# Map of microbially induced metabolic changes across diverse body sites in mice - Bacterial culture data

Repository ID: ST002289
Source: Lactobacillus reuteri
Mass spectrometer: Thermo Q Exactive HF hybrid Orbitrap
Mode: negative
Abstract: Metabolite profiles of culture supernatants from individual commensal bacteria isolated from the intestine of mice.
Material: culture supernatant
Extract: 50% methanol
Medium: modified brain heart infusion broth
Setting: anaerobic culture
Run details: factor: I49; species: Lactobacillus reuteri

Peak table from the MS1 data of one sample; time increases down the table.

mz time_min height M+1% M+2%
153.030 0.90 1.3e4 - -
109.029 0.92 9.4e4 6 -
153.019 0.92 3.0e4 - -
187.097 0.92 3.0e4 - -
321.885 0.92 2.9e4 - -
114.019 0.92 2.8e4 - -
345.079 0.92 2.7e4 - -
115.897 0.92 2.4e4 - -
245.006 0.92 1.8e4 - -
328.957 0.92 1.5e4 - -
219.003 0.92 1.3e4 - -
261.977 0.92 1.3e4 - -
202.964 0.93 4.7e4 - -
201.801 0.93 4.7e4 - -
100.926 0.93 3.9e4 - -
84.009 0.93 3.2e4 - -
268.079 0.93 2.4e4 - -
157.967 0.93 2.2e4 - -
193.815 0.93 2.1e4 - -
360.933 0.93 1.4e4 - -
362.930 0.93 1.3e4 - -
246.846 0.93 1.2e4 - -
128.035 0.94 7.0e4 - -
197.045 0.94 4.5e4 - -
171.027 0.94 3.4e4 - -
128.959 0.94 3.1e4 - -
309.144 0.94 2.6e4 - -
185.962 0.94 2.5e4 - -
300.017 0.94 2.0e4 - -
330.103 0.94 1.8e4 - -
87.008 0.94 1.4e4 - -
283.074 0.94 1.4e4 - -
139.944 0.94 1.4e4 - -
257.818 0.94 1.3e4 - -
200.128 0.95 9.2e4 11 -
190.928 0.95 9.0e4 - -
131.034 0.95 8.3e4 - -
146.938 0.95 7.1e4 - -
297.732 0.95 3.0e4 14 59
318.206 0.95 2.9e4 21 -
137.035 0.95 2.7e4 - -
295.735 0.95 2.6e4 10 -
137.024 0.95 2.3e4 - -
172.079 0.95 1.7e4 - -
119.050 0.95 1.4e4 - -
180.066 0.95 1.3e4 - -
102.948 0.95 1.2e4 - -
233.048 0.97 4.9e4 9 -
253.793 0.97 3.2e4 - -
146.927 0.97 2.5e4 - -
182.988 0.97 1.9e4 - -
255.790 0.97 1.8e4 - -
100.914 0.97 1.7e4 - -
255.821 0.97 1.6e4 - -
153.868 0.98 5.7e4 - -
236.816 0.98 5.4e4 - -
235.819 0.98 3.7e4 - -
155.865 0.98 3.6e4 - -
243.899 0.98 1.7e4 - -
201.957 0.99 2.8e4 - -
124.040 0.99 2.3e4 - -
110.998 0.99 2.0e4 - -
163.897 0.99 1.8e4 - -
119.034 0.99 1.8e4 - -
71.014 0.99 1.4e4 - -
207.050 1.00 2.6e4 - -
61.988 1.02 4.0e4 - -
111.041 1.02 1.8e4 - -
110.998 1.03 2.4e4 - -
115.897 1.03 2.1e4 - -
100.926 1.03 1.9e4 - -
203.001 1.04 5.4e4 6 -
157.011 1.04 4.7e4 6 -
189.949 1.04 1.7e4 - -
143.951 1.04 1.6e4 - -
188.985 1.05 8.2e4 6 3
118.004 1.05 4.7e4 - -
155.873 1.05 3.6e4 - -
113.024 1.05 3.4e4 - -
59.013 1.05 2.6e4 - -
146.927 1.05 1.9e4 - -
172.946 1.05 1.7e4 - -
100.926 1.05 1.6e4 - -
157.871 1.05 1.4e4 - -
243.967 1.05 1.3e4 - -
110.998 1.07 2.3e4 - -
115.897 1.07 2.2e4 - -
359.032 1.07 1.8e4 13 -
93.009 1.07 1.4e4 - -
247.809 1.07 1.3e4 - -
111.043 1.08 1.4e4 - -
73.029 1.10 2.0e4 - -
97.029 1.10 1.5e4 - -
94.004 1.12 6.1e4 4 -
115.040 1.12 3.0e4 - -
112.017 1.12 2.8e4 - -
100.926 1.12 2.0e4 - -
290.175 1.12 1.5e4 21 -
179.055 1.13 9.2e4 6 -
100.952 1.13 2.6e4 - -
111.041 1.13 2.3e4 - -
215.972 1.13 1.8e4 - -
133.050 1.13 1.6e4 - -
90.009 1.14 5.4e4 - -
428.184 1.14 4.4e4 21 6
186.113 1.14 2.8e4 13 -
151.947 1.14 1.8e4 - -
102.985 1.17 4.4e4 - -
100.926 1.17 2.2e4 - -
257.113 1.17 1.3e4 - -
440.968 1.18 1.8e4 19 -
146.927 1.18 1.7e4 - -
131.034 1.19 6.1e4 - -
84.009 1.19 2.7e4 - -
276.123 1.22 1.2e4 21 -
207.050 1.24 1.9e4 - -
310.840 1.24 1.8e4 15 -
262.144 1.27 3.1e4 17 -
83.025 1.28 4.8e4 - -
313.835 1.28 4.0e4 12 -
328.809 1.28 3.9e4 23 12
161.045 1.28 2.8e4 - -
166.050 1.29 2.3e4 - -
111.008 1.29 1.8e4 - -
212.038 1.29 1.7e4 - -
144.996 1.29 1.4e4 - -
210.933 1.29 1.3e4 - -
244.920 1.29 1.2e4 - -
84.009 1.31 3.2e4 - -
111.045 1.32 1.3e4 - -
108.045 1.33 1.7e4 - -
186.022 1.35 8.0e4 8 5
142.033 1.35 7.1e4 6 4
187.080 1.36 1.3e4 - -
142.087 1.37 5.1e4 7 -
212.936 1.40 1.7e4 - -
84.009 1.41 3.8e4 - -
125.060 1.41 1.3e4 - -
212.092 1.41 1.3e4 - -
141.019 1.43 4.8e4 - -
202.907 1.43 1.9e4 - -
241.028 1.43 1.3e4 - -
281.123 1.45 5.7e4 12 -
218.085 1.45 2.2e4 - -
172.061 1.45 2.2e4 - -
114.056 1.46 7.4e4 5 -
95.025 1.48 1.6e4 - -
305.113 1.50 1.2e4 - -
84.009 1.51 9.5e4 - -
100.952 1.51 1.9e4 - -
100.926 1.51 1.5e4 - -
218.048 1.52 6.6e4 8 5
154.050 1.52 4.4e4 7 -
100.914 1.52 2.3e4 - -
241.107 1.52 1.7e4 - -
246.846 1.52 1.3e4 - -
234.112 1.53 4.5e4 12 -
259.107 1.53 3.4e4 - -
130.050 1.53 1.5e4 - -
238.107 1.53 1.5e4 - -
100.926 1.53 1.4e4 - -
93.009 1.56 2.0e4 - -
100.926 1.56 1.6e4 - -
221.044 1.56 1.5e4 - -
84.990 1.56 1.4e4 - -
83.025 1.57 5.5e4 - -
204.040 1.57 3.0e4 - -
146.927 1.57 2.9e4 - -
152.035 1.57 2.0e4 - -
75.008 1.57 2.0e4 - -
382.197 1.57 1.8e4 - -
244.849 1.57 1.2e4 - -
382.149 1.59 4.4e4 19 -
306.093 1.59 3.3e4 12 -
115.943 1.59 3.0e4 11 -
144.955 1.59 1.6e4 - -
234.076 1.60 7.6e4 10 -
257.113 1.60 1.8e4 12 -
100.926 1.60 1.7e4 - -
173.962 1.61 5.4e4 - -
115.897 1.61 2.9e4 - -
215.001 1.61 1.4e4 - -
157.967 1.62 1.5e4 - -
115.943 1.63 3.0e4 10 -
247.962 1.63 1.2e4 - -
131.034 1.65 1.1e5 - -
333.109 1.65 5.9e4 19 33
83.025 1.65 5.7e4 - -
190.964 1.65 5.4e4 - -
237.978 1.65 5.4e4 9 4
468.131 1.65 4.6e4 21 -
93.009 1.65 3.2e4 - -
145.926 1.65 3.2e4 - -
269.916 1.65 3.1e4 - -
247.998 1.65 1.8e4 - -
257.149 1.65 1.8e4 - -
144.955 1.65 1.8e4 - -
96.960 1.65 1.6e4 - -
362.971 1.65 1.4e4 - -
184.097 1.66 1.0e5 9 -
117.924 1.66 4.2e4 - -
202.108 1.66 3.3e4 - -
146.927 1.66 3.0e4 - -
130.087 1.66 1.4e4 - -
135.894 1.67 4.4e4 7 30
144.066 1.67 4.0e4 8 -
344.124 1.67 2.8e4 19 -
241.118 1.68 1.0e5 11 -
184.061 1.68 6.0e4 8 -
470.147 1.68 3.1e4 24 -
101.006 1.68 2.5e4 - -
334.844 1.68 1.5e4 - -
100.926 1.68 1.5e4 - -
332.847 1.68 1.3e4 - -
271.931 1.70 3.7e4 11 -
116.995 1.71 5.1e4 - -
100.914 1.71 3.9e4 - -
115.897 1.71 2.6e4 - -
144.890 1.71 1.8e4 - -
117.042 1.72 4.9e4 - -
268.025 1.72 1.8e4 - -
117.043 1.73 7.7e4 - -
116.035 1.73 7.2e4 8 -
117.029 1.73 1.5e4 - -
116.995 1.74 9.8e4 4 -
117.042 1.74 6.6e4 - -
185.006 1.74 4.6e4 - -
132.900 1.74 2.0e4 - -
116.992 1.74 1.7e4 - -
117.010 1.74 1.5e4 - -
117.043 1.75 6.2e4 - -
273.977 1.75 2.3e4 - -
98.024 1.75 1.3e4 - -
117.008 1.75 1.3e4 - -
112.985 1.76 7.3e4 - -
100.915 1.76 3.7e4 - -
117.010 1.76 2.0e4 - -
117.008 1.78 2.1e4 - -
116.995 1.79 1.0e5 4 -
117.042 1.80 1.2e5 5 -
171.831 1.80 3.9e4 - -
288.964 1.80 2.0e4 - -
241.883 1.80 1.4e4 - -
167.836 1.81 1.0e5 - -
277.859 1.81 7.8e4 4 -
100.952 1.81 3.3e4 12 -
115.943 1.81 1.7e4 - -
116.714 1.81 1.2e4 - -
117.029 1.82 2.0e4 - -
117.009 1.82 1.6e4 - -
174.977 1.82 1.6e4 - -
169.833 1.83 9.5e4 - -
227.012 1.83 3.3e4 10 -
279.008 1.83 1.3e4 - -
279.856 1.84 8.0e4 - -
169.834 1.84 4.1e4 - -
317.967 1.84 1.7e4 - -
100.926 1.84 1.3e4 - -
114.934 1.84 1.2e4 - -
148.952 1.85 7.6e4 - -
214.949 1.85 5.7e4 - -
258.030 1.85 3.0e4 - -
136.862 1.87 3.0e4 - -
173.828 1.87 1.4e4 - -
296.966 1.88 2.6e4 - -
155.939 1.88 1.5e4 - -
134.864 1.89 7.0e4 - -
134.865 1.89 4.8e4 - -
527.249 1.89 3.4e4 - -
144.030 1.89 3.3e4 - -
100.914 1.89 3.1e4 - -
215.037 1.89 2.7e4 11 -
257.946 1.89 1.6e4 - -
117.042 1.90 9.5e4 - -
199.941 1.90 7.1e4 5 -
226.071 1.90 6.9e4 12 -
235.917 1.90 6.8e4 - -
273.001 1.90 5.4e4 - -
284.931 1.90 3.2e4 - -
117.027 1.90 2.8e4 - -
171.830 1.90 2.6e4 - -
117.011 1.90 2.3e4 - -
237.914 1.90 2.1e4 - -
281.853 1.90 2.1e4 - -
133.050 1.90 2.0e4 - -
100.040 1.90 1.9e4 - -
117.045 1.90 1.9e4 - -
146.927 1.90 1.9e4 - -
116.992 1.90 1.7e4 - -
226.801 1.90 1.6e4 - -
384.855 1.90 1.2e4 - -
224.802 1.91 4.0e4 - -
83.025 1.91 3.2e4 - -
155.865 1.91 2.5e4 - -
117.025 1.91 2.1e4 - -
117.011 1.91 1.9e4 - -
153.868 1.92 4.8e4 - -
100.952 1.94 2.2e4 - -
116.995 1.95 3.0e4 - -
84.009 1.96 9.9e4 - -
117.042 1.96 2.4e4 - -
224.017 1.96 1.5e4 - -
139.001 1.99 4.4e4 5 -
117.043 1.99 2.3e4 - -
115.944 1.99 1.2e4 - -
144.066 2.00 7.3e4 - -
528.252 2.00 1.3e4 - -
83.025 2.01 4.9e4 - -
235.819 2.01 1.8e4 - -
75.008 2.02 3.6e4 - -
177.040 2.02 1.4e4 - -
328.808 2.05 1.9e4 - -
166.054 2.06 2.7e4 - -
234.819 2.07 7.8e4 - -
236.816 2.07 2.4e4 - -
128.959 2.07 2.2e4 - -
117.055 2.09 4.5e4 - -
230.102 2.09 3.1e4 - -
244.847 2.09 3.1e4 - -
190.928 2.09 1.5e4 - -
200.858 2.10 1.2e5 - -
312.835 2.10 8.2e4 20 8
226.119 2.10 8.2e4 10 -
201.858 2.10 2.6e4 - -
173.925 2.10 2.4e4 - -
108.935 2.10 1.4e4 - -
187.072 2.10 1.3e4 - -
146.927 2.11 1.8e4 - -
227.103 2.14 3.8e4 - -
212.055 2.14 3.4e4 10 -
209.066 2.14 1.3e4 - -
211.071 2.14 1.2e4 - -
192.066 2.15 4.0e4 12 -
105.960 2.21 9.4e4 - -
187.021 2.21 5.8e4 6 -
190.050 2.21 3.0e4 11 -
100.926 2.21 1.4e4 - -
261.058 2.23 3.2e4 - -
115.897 2.23 1.8e4 - -
119.058 2.24 2.1e4 - -
117.919 2.25 7.7e4 - -
101.024 2.25 4.2e4 - -
100.914 2.25 2.0e4 - -
146.927 2.25 1.5e4 - -
303.988 2.25 1.4e4 - -
117.924 2.26 2.1e4 - -
367.110 2.26 1.6e4 19 -
219.959 2.26 1.6e4 - -
345.129 2.28 4.5e4 15 -
239.076 2.28 3.5e4 - -
361.160 2.28 3.1e4 18 -
357.165 2.28 1.7e4 - -
186.933 2.28 1.2e4 - -
83.025 2.29 5.4e4 - -
204.050 2.29 2.3e4 10 -
468.216 2.29 1.9e4 - -
489.194 2.29 1.6e4 - -
452.213 2.29 1.5e4 - -
316.024 2.29 1.4e4 - -
100.926 2.29 1.4e4 - -
226.084 2.30 2.0e4 - -
227.091 2.30 2.0e4 - -
451.181 2.34 8.5e4 22 -
467.212 2.34 8.2e4 - -
293.074 2.34 3.5e4 13 -
325.012 2.34 3.0e4 11 -
259.074 2.34 2.6e4 - -
171.040 2.34 1.5e4 - -
341.043 2.34 1.4e4 - -
483.244 2.35 2.5e4 - -
326.134 2.35 2.1e4 19 -
473.163 2.35 1.5e4 21 -
310.103 2.35 1.4e4 - -
146.927 2.35 1.3e4 - -
332.085 2.35 1.3e4 18 -
181.097 2.35 1.2e4 - -
309.105 2.35 1.2e4 - -
141.019 2.36 2.0e4 - -
100.926 2.36 1.3e4 - -
100.914 2.40 1.8e4 - -
328.060 2.41 1.9e4 14 -
213.993 2.43 2.1e4 - -
85.066 2.45 2.2e4 - -
343.149 2.47 7.1e4 - -
230.995 2.47 2.5e4 - -
118.004 2.47 1.7e4 - -
362.045 2.47 1.3e4 - -
199.058 2.49 1.3e4 - -
286.014 2.53 5.1e4 12 -
264.980 2.53 1.4e4 - -
319.998 2.54 3.4e4 13 -
89.008 2.54 2.3e4 - -
83.025 2.55 7.0e4 - -
103.040 2.57 1.1e5 5 -
147.044 2.57 4.9e4 9 -
89.040 2.58 4.6e4 - -
206.081 2.59 8.6e4 - -
89.008 2.59 6.0e4 - -
89.039 2.59 3.4e4 - -
202.108 2.60 8.2e4 8 -
